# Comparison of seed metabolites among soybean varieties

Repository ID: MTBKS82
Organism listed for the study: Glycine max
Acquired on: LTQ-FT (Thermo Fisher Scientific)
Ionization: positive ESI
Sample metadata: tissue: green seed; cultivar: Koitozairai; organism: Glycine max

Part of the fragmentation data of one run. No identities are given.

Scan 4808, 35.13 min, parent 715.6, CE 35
```text
1. (696.4,100)
2. (697.4,36)
3. (534.5,16)
4. (573.5,15)
5. (574.5,5)
6. (535.5,5)
7. (552.2,4)
8. (575.6,4)
```

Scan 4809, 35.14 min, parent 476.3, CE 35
```text
1. (335.3,100)
2. (336.4,17)
3. (458.2,4)
```

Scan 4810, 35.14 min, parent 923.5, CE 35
```text
1. (423.4,100)
2. (581.4,72)
3. (725.1,57)
4. (567.0,47)
5. (405.4,26)
6. (599.4,26)
7. (742.9,14)
8. (726.3,11)
9. (424.5,9)
10. (365.2,8)
11. (582.4,6)
12. (406.3,6)
13. (585.1,6)
14. (441.4,4)
15. (744.2,4)
16. (568.0,4)
17. (549.2,4)
```

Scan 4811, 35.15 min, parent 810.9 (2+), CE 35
```text
1. (736.7,100)
2. (679.8,36)
3. (680.5,21)
4. (737.5,21)
5. (1164.6,20)
6. (722.6,17)
7. (665.8,12)
8. (1165.7,12)
9. (681.2,10)
10. (666.6,10)
11. (787.9,9)
12. (1065.5,9)
13. (1066.5,8)
14. (788.5,8)
15. (1221.7,8)
16. (1222.7,7)
17. (727.8,7)
18. (793.3,6)
19. (723.5,4)
20. (994.6,4)
21. (738.5,4)
22. (1166.6,3)
```

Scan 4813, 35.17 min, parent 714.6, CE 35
```text
1. (696.4,100)
2. (534.4,15)
3. (573.5,13)
4. (574.5,6)
5. (552.2,4)
```

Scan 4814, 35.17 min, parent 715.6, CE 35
```text
1. (696.4,100)
2. (697.4,34)
3. (534.4,16)
4. (573.5,14)
5. (552.1,6)
6. (575.5,4)
7. (535.4,4)
8. (574.5,4)
```

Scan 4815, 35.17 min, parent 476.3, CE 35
```text
1. (335.3,100)
2. (336.4,18)
3. (458.2,4)
```

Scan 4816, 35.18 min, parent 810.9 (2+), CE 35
```text
1. (736.6,100)
2. (680.1,53)
3. (737.6,22)
4. (1164.6,20)
5. (666.2,16)
6. (723.1,13)
7. (1165.6,12)
8. (681.1,12)
9. (788.6,10)
10. (793.4,9)
11. (722.4,8)
12. (1221.6,8)
13. (787.8,7)
14. (1065.5,7)
15. (1222.6,6)
16. (728.1,5)
17. (1066.5,5)
18. (1166.6,4)
19. (667.1,4)
20. (308.3,4)
```

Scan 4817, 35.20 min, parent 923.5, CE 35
```text
1. (423.3,100)
2. (581.4,68)
3. (725.2,45)
4. (567.0,37)
5. (405.4,24)
6. (599.3,24)
7. (582.5,11)
8. (424.5,8)
9. (724.6,6)
10. (365.4,6)
11. (726.1,6)
12. (761.2,6)
13. (743.1,5)
14. (568.0,5)
15. (549.3,4)
16. (349.3,4)
```

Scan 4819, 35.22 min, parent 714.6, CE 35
```text
1. (696.4,100)
2. (534.4,17)
3. (573.5,13)
4. (574.5,5)
```

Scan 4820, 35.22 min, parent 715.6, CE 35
```text
1. (696.4,100)
2. (697.4,33)
3. (534.4,17)
4. (573.5,13)
5. (535.4,5)
6. (574.6,5)
7. (575.6,4)
8. (552.1,4)
```

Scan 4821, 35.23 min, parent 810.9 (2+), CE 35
```text
1. (736.6,100)
2. (680.1,54)
3. (737.6,20)
4. (1164.6,17)
5. (681.0,16)
6. (666.1,15)
7. (788.7,11)
8. (1165.6,11)
9. (722.3,10)
10. (1221.6,9)
11. (787.9,7)
12. (793.8,7)
13. (1065.5,7)
14. (723.0,6)
15. (994.5,5)
16. (727.8,5)
17. (1066.5,5)
18. (1222.6,5)
19. (1166.7,4)
20. (792.8,4)
```

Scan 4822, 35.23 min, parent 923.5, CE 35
```text
1. (423.4,100)
2. (581.4,73)
3. (725.2,38)
4. (567.1,26)
5. (405.4,16)
6. (599.1,16)
7. (743.3,13)
8. (582.6,8)
9. (424.5,8)
10. (365.3,7)
11. (599.8,7)
12. (441.6,5)
13. (549.0,5)
14. (566.4,5)
15. (726.2,5)
16. (561.8,4)
17. (568.2,3)
```

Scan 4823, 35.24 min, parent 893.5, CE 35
```text
1. (725.2,100)
2. (581.4,74)
3. (423.4,74)
4. (743.0,33)
5. (566.8,26)
6. (567.4,17)
7. (405.4,11)
8. (599.5,10)
9. (365.3,8)
10. (761.0,8)
11. (585.3,7)
12. (441.2,6)
13. (707.6,4)
14. (391.3,3)
15. (419.4,3)
```

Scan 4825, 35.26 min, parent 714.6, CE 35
```text
1. (696.4,100)
2. (534.4,17)
3. (573.5,13)
4. (574.5,4)
```

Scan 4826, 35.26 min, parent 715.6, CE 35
```text
1. (696.4,100)
2. (697.4,33)
3. (534.4,17)
4. (573.4,13)
5. (535.5,5)
6. (574.5,5)
7. (575.6,4)
8. (552.2,4)
```

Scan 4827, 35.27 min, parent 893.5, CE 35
```text
1. (725.1,100)
2. (581.4,94)
3. (423.3,89)
4. (567.0,50)
5. (743.0,32)
6. (405.4,20)
7. (599.3,11)
8. (585.0,10)
9. (441.4,10)
10. (549.0,10)
11. (760.8,8)
12. (365.2,7)
13. (810.0,4)
14. (717.1,3)
```

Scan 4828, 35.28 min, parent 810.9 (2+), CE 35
```text
1. (736.6,100)
2. (680.1,63)
3. (737.6,23)
4. (1164.5,21)
5. (666.2,17)
6. (787.9,14)
7. (1165.6,12)
8. (793.2,12)
9. (723.0,10)
10. (680.9,10)
11. (788.6,10)
12. (1221.6,9)
13. (1065.5,9)
14. (722.4,8)
15. (1066.6,6)
16. (1222.6,5)
17. (1166.6,5)
18. (794.2,5)
19. (727.8,4)
20. (681.6,4)
21. (667.2,4)
22. (308.3,4)
23. (994.5,4)
24. (789.5,3)
```

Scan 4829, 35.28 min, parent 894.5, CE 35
```text
1. (725.2,100)
2. (423.3,72)
3. (581.3,55)
4. (743.0,51)
5. (567.0,49)
6. (726.2,23)
7. (424.4,18)
8. (582.4,15)
9. (405.2,15)
10. (567.9,12)
11. (585.1,11)
12. (441.2,10)
13. (549.1,9)
14. (760.4,8)
15. (599.3,8)
16. (744.1,6)
17. (761.2,6)
18. (742.4,6)
19. (600.3,4)
20. (365.5,4)
21. (724.5,4)
22. (584.4,3)
```

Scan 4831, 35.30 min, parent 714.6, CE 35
```text
1. (696.4,100)
2. (534.4,15)
3. (573.5,14)
4. (574.5,5)
```

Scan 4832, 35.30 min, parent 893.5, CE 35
```text
1. (423.4,100)
2. (581.4,92)
3. (725.2,84)
4. (566.9,49)
5. (743.1,39)
6. (405.5,18)
7. (724.6,15)
8. (599.3,14)
9. (549.1,12)
10. (585.1,10)
11. (760.9,10)
12. (742.3,6)
13. (365.3,6)
14. (441.3,6)
15. (584.3,4)
```

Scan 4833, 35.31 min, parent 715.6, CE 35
```text
1. (696.4,100)
2. (697.4,35)
3. (534.4,17)
4. (573.5,11)
5. (574.5,6)
6. (535.5,5)
7. (552.2,4)
8. (575.6,4)
```

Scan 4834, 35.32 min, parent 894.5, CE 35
```text
1. (725.2,100)
2. (423.4,75)
3. (581.3,58)
4. (567.0,57)
5. (743.0,44)
6. (726.2,23)
7. (585.0,22)
8. (582.4,18)
9. (424.5,16)
10. (405.4,15)
11. (761.0,13)
12. (599.5,12)
13. (568.2,8)
14. (441.3,8)
15. (549.1,7)
16. (744.2,5)
17. (406.4,5)
18. (742.2,5)
```

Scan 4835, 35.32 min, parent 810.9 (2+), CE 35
```text
1. (736.7,100)
2. (679.8,32)
3. (680.5,23)
4. (788.2,19)
5. (722.7,18)
6. (1164.5,17)
7. (666.1,15)
8. (737.5,12)
9. (681.1,12)
10. (1165.7,10)
11. (1065.5,9)
12. (1221.6,9)
13. (794.0,8)
14. (1066.5,7)
15. (727.8,6)
16. (792.9,6)
17. (1222.6,5)
18. (667.0,5)
19. (994.4,5)
20. (738.1,4)
21. (723.5,4)
22. (789.1,4)
23. (1166.7,4)
24. (995.5,3)
```

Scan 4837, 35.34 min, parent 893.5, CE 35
```text
1. (725.2,100)
2. (423.4,91)
3. (581.4,85)
4. (567.1,48)
5. (743.0,38)
6. (405.6,19)
7. (585.0,17)
8. (599.3,13)
9. (441.3,13)
10. (760.9,9)
11. (365.3,6)
12. (566.4,6)
13. (549.3,6)
14. (742.2,3)
```

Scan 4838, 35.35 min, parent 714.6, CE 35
```text
1. (696.4,100)
2. (534.5,17)
3. (573.5,14)
4. (574.5,4)
```

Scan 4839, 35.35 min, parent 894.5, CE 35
```text
1. (725.1,100)
2. (423.3,77)
3. (581.3,62)
4. (743.0,54)
5. (567.1,53)
6. (726.2,21)
7. (760.8,18)
8. (405.3,17)
9. (585.1,14)
10. (568.0,14)
11. (582.4,13)
12. (599.2,13)
13. (424.3,12)
14. (441.4,11)
15. (566.4,11)
16. (743.9,7)
17. (549.0,7)
18. (742.4,5)
19. (365.5,4)
20. (584.4,3)
21. (406.4,3)
```

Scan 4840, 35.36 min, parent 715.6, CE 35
```text
1. (696.4,100)
2. (697.4,32)
3. (534.4,15)
4. (573.5,12)
5. (535.4,5)
6. (574.5,4)
7. (552.2,4)
8. (575.7,3)
```

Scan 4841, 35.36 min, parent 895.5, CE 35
```text
1. (725.2,100)
2. (726.2,81)
3. (423.4,66)
4. (743.0,60)
5. (567.0,58)
6. (581.4,44)
7. (568.1,38)
8. (582.4,37)
9. (744.0,36)
10. (424.4,35)
11. (585.0,21)
12. (760.9,21)
13. (441.3,12)
14. (405.4,11)
15. (586.1,11)
16. (599.3,9)
17. (406.6,9)
18. (762.0,9)
19. (549.1,8)
20. (442.3,7)
21. (727.2,7)
22. (600.3,5)
23. (583.7,5)
24. (550.1,4)
25. (742.2,4)
26. (365.5,4)
```

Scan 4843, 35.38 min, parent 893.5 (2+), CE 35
```text
1. (725.1,100)
2. (423.3,89)
3. (581.3,83)
4. (567.1,50)
5. (743.1,37)
6. (405.4,20)
7. (599.4,14)
8. (585.2,11)
9. (441.2,10)
10. (761.0,8)
11. (365.3,7)
12. (549.3,6)
13. (742.3,5)
14. (584.4,4)
```
